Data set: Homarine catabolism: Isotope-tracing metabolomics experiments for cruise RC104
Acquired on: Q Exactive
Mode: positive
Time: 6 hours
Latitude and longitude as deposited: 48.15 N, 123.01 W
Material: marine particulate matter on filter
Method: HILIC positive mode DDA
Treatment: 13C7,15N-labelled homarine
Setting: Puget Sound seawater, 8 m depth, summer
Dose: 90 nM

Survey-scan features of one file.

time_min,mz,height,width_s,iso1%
24.48,484.8946,5.9e4,12,-
24.48,62.9729,4.4e4,11,-
24.50,169.5151,5.3e4,12,-
24.50,110.0715,4.5e4,8,-
24.50,531.8168,4.4e4,11,-
24.51,88.0955,6.0e4,9,-
24.51,65.0135,5.7e4,13,-
24.51,175.0535,4.0e4,9,-
24.53,614.7969,5.8e4,8,-
24.53,866.7281,4.8e4,7,-
24.54,525.8986,5.0e4,17,-
24.54,594.8010,4.9e4,9,-
24.55,128.8501,6.1e4,8,-
24.55,78.0318,5.7e4,10,-
24.56,637.7957,5.2e4,13,-
24.56,86.0799,3.7e4,3,-
24.61,215.0879,6.1e4,8,-
24.61,128.9761,5.9e4,14,-
24.68,594.8334,4.5e4,7,-
24.68,62.9917,4.4e4,7,-
24.68,129.0909,3.9e4,5,-
24.71,77.0392,4.8e4,8,-
24.73,749.3324,6.1e4,9,-
24.73,615.8134,5.7e4,20,-
24.75,709.7829,6.0e4,6,-
24.75,62.0607,4.0e4,9,-
24.82,824.7666,6.0e4,7,-
24.83,128.9293,5.9e4,9,-
24.83,65.0135,4.5e4,10,-
24.85,94.5471,5.8e4,5,-
24.85,447.3476,4.8e4,8,-
24.85,840.2992,4.7e4,8,-
24.86,209.9418,5.0e4,4,-
24.87,63.1119,4.8e4,12,-
24.89,854.7955,5.4e4,7,-
24.89,694.5433,3.8e4,7,-
24.92,504.8366,5.0e4,7,-
